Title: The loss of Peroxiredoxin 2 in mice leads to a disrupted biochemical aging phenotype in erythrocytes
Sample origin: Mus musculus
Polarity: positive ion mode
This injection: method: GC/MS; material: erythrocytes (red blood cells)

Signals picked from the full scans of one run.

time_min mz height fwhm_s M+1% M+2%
14.71 372.5 4.2e5 1 - -
14.71 449.5 4.1e5 1 23 17
14.72 131.1 5.8e6 2 - -
14.72 125.1 1.5e6 2 - -
14.72 151.2 1.3e6 2 - -
14.72 113.1 9.0e5 2 - -
14.72 124.2 8.7e5 2 - -
14.72 136.2 8.0e5 2 - -
14.72 126.2 7.6e5 2 - -
14.72 220.3 6.6e5 2 - -
14.72 221.2 6.3e5 2 - -
14.72 138.2 6.2e5 1 - -
14.72 99.1 6.2e5 2 - -
14.72 112.2 5.1e5 2 - -
14.72 302.3 4.6e5 2 - -
14.72 178.3 3.7e5 2 - -
14.72 234.3 3.7e5 2 - -
14.72 128.2 1.5e6 2 - -
14.72 72.1 1.4e6 2 - -
14.72 206.3 1.1e6 2 - -
14.72 326.3 9.3e5 2 - -
14.72 368.4 8.6e6 1 30 6
14.72 328.4 5.8e6 1 - -
14.72 458.4 3.0e6 1 27 8
14.72 123.1 2.6e6 2 - -
14.72 158.2 1.6e6 1 - -
14.72 219.3 1.5e6 2 - -
14.72 108.1 1.4e6 2 - -
14.72 327.0 1.4e6 2 - -
14.72 443.4 1.3e6 1 44 9
14.72 56.1 1.2e6 2 - -
14.72 301.3 1.2e6 1 - -
14.72 367.3 1.2e6 2 - -
14.72 127.2 1.2e6 2 - -
14.72 137.1 1.2e6 2 - -
14.72 70.1 1.0e6 2 - -
14.72 205.3 9.9e5 2 - -
14.72 193.2 9.8e5 2 - -
14.72 352.6 9.3e5 1 - -
14.72 142.1 9.2e5 1 - -
14.72 274.4 8.5e5 2 - -
14.72 110.2 8.1e5 2 - -
14.72 259.3 7.8e5 2 - -
14.72 218.3 7.7e5 2 - -
14.72 228.2 7.4e5 1 - -
14.72 200.3 7.4e5 1 - -
14.72 245.3 7.3e5 2 - -
14.72 181.2 7.1e5 2 - -
14.72 325.3 6.4e5 1 - -
14.72 179.2 6.2e5 2 - -
14.72 204.3 6.1e5 2 - -
14.72 78.1 6.0e5 2 - -
14.72 340.5 5.6e5 2 - -
14.72 186.2 5.6e5 2 - -
14.72 103.1 5.5e5 1 - -
14.72 231.3 5.2e5 1 - -
14.72 188.2 5.1e5 2 - -
14.72 198.2 5.1e5 1 - -
14.72 195.2 4.9e5 2 - -
14.72 366.4 4.7e5 2 - -
14.72 351.7 4.6e5 1 - -
14.72 339.5 4.4e5 2 - -
14.72 154.2 4.3e5 2 - -
14.72 283.2 4.3e5 2 30 -
14.72 194.2 4.1e5 1 - -
14.72 176.2 4.1e5 2 - -
14.72 456.7 3.9e5 1 - -
14.72 311.3 3.8e5 2 - -
14.72 192.2 3.8e5 2 - -
14.72 90.3 3.5e5 2 - -
14.73 129.0 3.2e7 1 16 -
14.73 73.0 1.9e7 1 - -
14.73 329.4 1.7e7 1 25 3
14.73 75.0 1.1e7 1 - -
14.73 95.1 9.0e6 1 15 26
14.73 119.1 8.6e6 1 - -
14.73 121.1 8.5e6 1 - -
14.73 57.1 7.7e6 1 6 6
14.73 81.1 7.4e6 1 11 -
14.73 55.1 7.1e6 1 - -
14.73 353.4 6.7e6 1 27 6
14.73 107.1 6.5e6 1 - -
14.73 145.1 6.5e6 1 - -
14.73 105.1 6.2e6 1 - -
14.73 69.1 5.7e6 1 - -
14.73 133.1 5.4e6 1 - -
14.73 71.1 5.4e6 1 - -
14.73 159.2 5.2e6 1 - -
14.73 93.1 5.0e6 1 - -
14.73 147.2 4.6e6 1 - -
14.73 91.1 4.6e6 1 - -
14.73 109.1 4.6e6 1 - -
14.73 120.1 4.4e6 1 - -
14.73 79.0 4.4e6 1 - -
14.73 67.1 3.9e6 1 - -
14.73 143.1 3.9e6 1 - -
14.73 161.2 3.8e6 1 - -
14.73 135.1 3.7e6 1 - -
14.73 213.2 3.7e6 1 - -
14.73 247.3 3.4e6 2 29 7
